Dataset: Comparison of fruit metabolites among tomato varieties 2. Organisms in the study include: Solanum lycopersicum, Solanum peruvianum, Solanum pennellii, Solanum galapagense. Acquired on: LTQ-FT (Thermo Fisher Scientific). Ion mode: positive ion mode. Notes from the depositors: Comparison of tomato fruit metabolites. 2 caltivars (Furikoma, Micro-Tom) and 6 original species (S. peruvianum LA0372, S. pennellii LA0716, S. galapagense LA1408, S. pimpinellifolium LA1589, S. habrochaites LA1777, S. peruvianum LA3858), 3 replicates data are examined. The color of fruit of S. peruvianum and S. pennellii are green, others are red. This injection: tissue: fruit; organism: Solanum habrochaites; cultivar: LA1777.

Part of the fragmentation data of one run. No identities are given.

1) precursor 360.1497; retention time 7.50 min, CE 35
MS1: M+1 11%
324.9831 ... 100; 342.8889 ... 64;
288.8456 ... 28; 324.2210 ... 24;
342.1185 ... 24; 306.7722 ... 19;
198.1501 ... 7; 127.1509 ... 6;
180.0077 ... 6; 345.1105 ... 6

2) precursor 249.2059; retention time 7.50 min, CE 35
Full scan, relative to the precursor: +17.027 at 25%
173.1028 ... 100; 115.0425 ... 33;
117.1164 ... 13; 231.0566 ... 9;
101.0111 ... 7; 174.9764 ... 6;
232.1262 ... 3; 193.1401 ... 3;
178.0706 ... 2; 189.1694 ... 2

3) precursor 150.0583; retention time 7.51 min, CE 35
133.0999 ... 100; 104.0896 ... 35

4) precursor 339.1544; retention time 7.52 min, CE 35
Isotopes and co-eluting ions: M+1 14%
160.1003 ... 100; 177.1379 ... 64;
322.1355 ... 59; 202.2386 ... 3

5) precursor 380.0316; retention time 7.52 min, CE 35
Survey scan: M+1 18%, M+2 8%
311.9197 ... 100; 336.0433 ... 5

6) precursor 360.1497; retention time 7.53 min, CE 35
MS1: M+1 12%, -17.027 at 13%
324.9353 ... 100; 342.9313 ... 62;
342.2362 ... 20; 323.9873 ... 19;
288.7697 ... 12; 307.0809 ... 10;
276.7881 ... 7; 162.9813 ... 6;
345.0766 ... 6; 127.0939 ... 6

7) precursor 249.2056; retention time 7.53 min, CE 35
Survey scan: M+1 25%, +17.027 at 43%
172.9963 ... 100; 115.0227 ... 32;
117.1166 ... 14; 174.8999 ... 9;
230.9713 ... 8; 101.0808 ... 7;
178.1616 ... 2

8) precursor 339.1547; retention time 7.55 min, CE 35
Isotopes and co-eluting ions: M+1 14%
160.1205 ... 100; 177.1011 ... 68;
322.1480 ... 54; 321.0948 ... 3;
202.1661 ... 2; 292.0825 ... 2;
201.2084 ... 2

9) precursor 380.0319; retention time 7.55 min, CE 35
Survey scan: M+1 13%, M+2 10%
311.9347 ... 100; 336.0320 ... 4

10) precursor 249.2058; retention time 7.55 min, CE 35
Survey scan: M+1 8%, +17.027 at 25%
173.0030 ... 100; 115.1532 ... 32;
117.1122 ... 14; 175.0451 ... 8;
101.0833 ... 8; 230.9993 ... 6

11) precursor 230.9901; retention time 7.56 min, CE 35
187.0912 ... 100; 213.1652 ... 81;
198.9299 ... 35; 169.2112 ... 25;
195.0729 ... 23; 185.1302 ... 22;
173.0406 ... 22; 132.1555 ... 17;
203.2486 ... 16; 144.1536 ... 13

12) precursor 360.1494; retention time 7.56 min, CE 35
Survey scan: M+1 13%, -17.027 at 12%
324.8789 ... 100; 342.8606 ... 69;
288.9084 ... 21; 324.2619 ... 20;
306.8740 ... 12; 341.9903 ... 12;
258.8234 ... 10; 345.1314 ... 6;
163.0633 ... 6; 180.0157 ... 5
